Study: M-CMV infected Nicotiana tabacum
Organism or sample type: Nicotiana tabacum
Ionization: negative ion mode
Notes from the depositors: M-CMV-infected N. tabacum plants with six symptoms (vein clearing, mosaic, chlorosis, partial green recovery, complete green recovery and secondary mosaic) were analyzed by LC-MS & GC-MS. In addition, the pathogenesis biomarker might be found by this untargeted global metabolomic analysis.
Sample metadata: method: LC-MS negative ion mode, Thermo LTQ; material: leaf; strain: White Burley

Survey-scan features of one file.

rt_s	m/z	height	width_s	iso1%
348	843.7	2.7e4	6	46
348	459.6	1.0e4	42	43
348	405.5	7.6e3	28	-
348	671.6	3.2e4	7	44
348	559.7	2.9e4	38	50
348	447.6	1.3e4	38	-
348	395.0	1.2e4	2	-
348	277.4	1.1e4	2	-
348	351.3	7.8e3	2	-
348	350.5	7.7e3	2	-
348	475.6	6.0e3	6	-
348	395.7	5.7e3	3	-
349	345.4	4.3e5	49	26
349	759.7	3.6e4	47	67
349	309.4	7.7e3	2	16
349	374.6	6.2e3	5	-
349	227.2	5.4e4	2	15
349	659.7	2.8e4	12	42
349	301.0	2.8e4	1	15
349	712.7	2.1e4	8	46
349	789.7	1.8e4	30	63
349	518.6	9.2e3	25	-
349	863.3	9.1e3	4	43
349	653.7	7.6e3	3	-
349	183.2	6.0e3	18	-
349	762.7	5.6e3	17	-
349	873.7	1.8e4	35	-
349	385.1	6.4e3	5	-
350	714.7	1.1e4	2	-
350	429.0	8.9e3	5	24
351	357.1	3.2e5	4	21
351	400.2	9.2e4	4	-
351	403.4	5.4e4	12	-
351	761.7	1.3e4	12	-
351	311.5	8.4e3	6	31
351	750.8	7.1e3	6	-
351	432.6	5.9e3	2	-
351	401.0	5.6e5	3	19
351	283.4	5.0e5	3	19
351	90.9	1.2e5	3	7
351	356.5	1.1e5	3	-
351	135.0	1.0e5	3	6
351	715.2	6.8e4	3	46
351	446.6	3.5e4	41	-
351	717.7	2.9e4	42	57
351	375.1	1.7e4	3	27
351	874.7	1.5e4	33	-
351	835.7	8.5e3	8	46
351	689.3	8.1e3	4	48
351	417.5	8.0e3	18	-
351	599.4	6.5e3	2	-
351	398.6	6.4e3	4	-
351	418.6	5.4e3	6	-
351	448.6	5.3e3	11	-
352	745.3	8.4e4	5	47
352	719.6	3.7e4	7	48
352	695.6	1.7e4	6	51
352	166.1	7.4e3	169	-
352	711.8	6.1e3	7	-
353	744.7	1.9e4	3	-
353	445.5	8.9e4	48	-
353	173.0	1.6e4	51	7
355	297.4	8.4e3	3	-
355	396.4	8.2e3	2	-
355	736.6	7.6e3	4	61
355	570.1	8.3e3	2	41
356	480.4	1.3e5	2	35
356	699.6	1.4e4	7	42
356	542.0	1.3e4	2	32
356	556.3	6.7e3	2	-
356	397.1	8.6e3	3	-
358	501.5	6.1e3	8	29
358	837.6	1.5e5	3	48
359	599.4	2.9e4	2	49
360	693.6	1.1e4	4	46
360	741.6	1.2e5	4	45
360	186.1	2.8e4	134	-
360	793.7	1.2e5	7	44
360	397.0	7.1e3	3	-
360	955.4	6.2e3	5	-
361	353.3	7.2e3	4	29
361	955.9	6.0e3	4	-
361	731.7	8.0e3	28	-
361	106.8	6.5e3	2	-
362	350.8	1.2e4	2	-
363	747.6	6.9e4	11	-
363	907.3	2.1e4	4	54
363	394.7	5.6e3	7	-
363	621.8	8.8e3	28	37
364	646.8	4.3e4	31	-
364	748.6	3.2e4	11	27
364	747.0	2.0e4	4	-
364	395.1	5.1e3	12	-
365	815.6	4.2e5	6	47
365	620.8	1.8e4	30	-
365	311.5	3.6e4	2	24
365	561.7	7.9e3	36	-
366	923.0	9.6e3	2	-
366	655.0	6.3e3	8	43
367	937.5	3.2e4	8	71
367	277.4	1.1e4	18	23
367	647.8	2.0e4	31	-
367	845.8	7.3e3	8	-
367	777.0	5.0e3	2	-
368	255.3	1.1e5	3	18
368	373.0	9.9e4	2	20
368	329.1	6.3e4	3	19
368	90.9	3.6e4	3	-
368	135.0	3.0e4	3	-
368	936.9	1.7e4	5	-
368	697.6	8.4e3	8	-
368	773.0	5.3e3	3	-
369	648.8	6.1e3	28	-
369	787.6	1.3e4	4	57
370	831.1	5.2e3	4	-
371	280.4	5.2e3	3	-
372	763.7	7.7e3	9	50
372	832.7	2.3e4	42	-
373	841.6	2.5e4	3	52
373	683.6	1.4e4	4	38
373	813.7	1.2e4	3	67
373	327.6	8.7e3	4	-
373	674.9	8.6e3	3	43
373	847.6	6.0e3	3	62
373	911.4	5.3e3	13	-
373	754.5	5.1e3	3	35
373	372.9	9.2e5	2	18
373	255.3	8.3e5	2	18
373	329.1	6.2e5	2	17
373	91.0	2.2e5	2	4
373	135.0	2.0e5	2	4
373	659.2	1.5e5	2	52
373	328.4	6.8e4	3	-
373	658.6	5.3e4	2	-
373	745.6	3.8e4	4	-
373	404.5	1.7e4	3	-
373	712.6	9.8e3	3	46
373	390.3	8.7e3	2	28
373	167.1	8.2e3	4	-
373	348.3	7.8e3	3	31
373	365.3	7.4e3	2	32
373	774.6	7.3e3	12	-
373	643.3	6.5e3	3	60
373	753.4	6.4e3	6	-
373	935.2	6.2e3	4	87
373	775.5	6.0e3	4	51
373	861.5	5.7e3	10	69
374	372.3	2.2e5	2	-
374	819.6	2.2e4	3	37
374	875.7	9.2e3	30	-
374	941.6	7.0e3	6	85
374	833.7	1.8e4	12	40
374	941.4	7.6e3	7	-
374	935.5	7.1e3	6	77
374	765.7	6.5e3	3	-
375	112.0	5.2e4	312	-
375	355.5	5.5e3	2	-
375	185.1	2.2e4	113	-
376	145.0	3.1e4	11	-
378	133.0	5.5e3	29	-
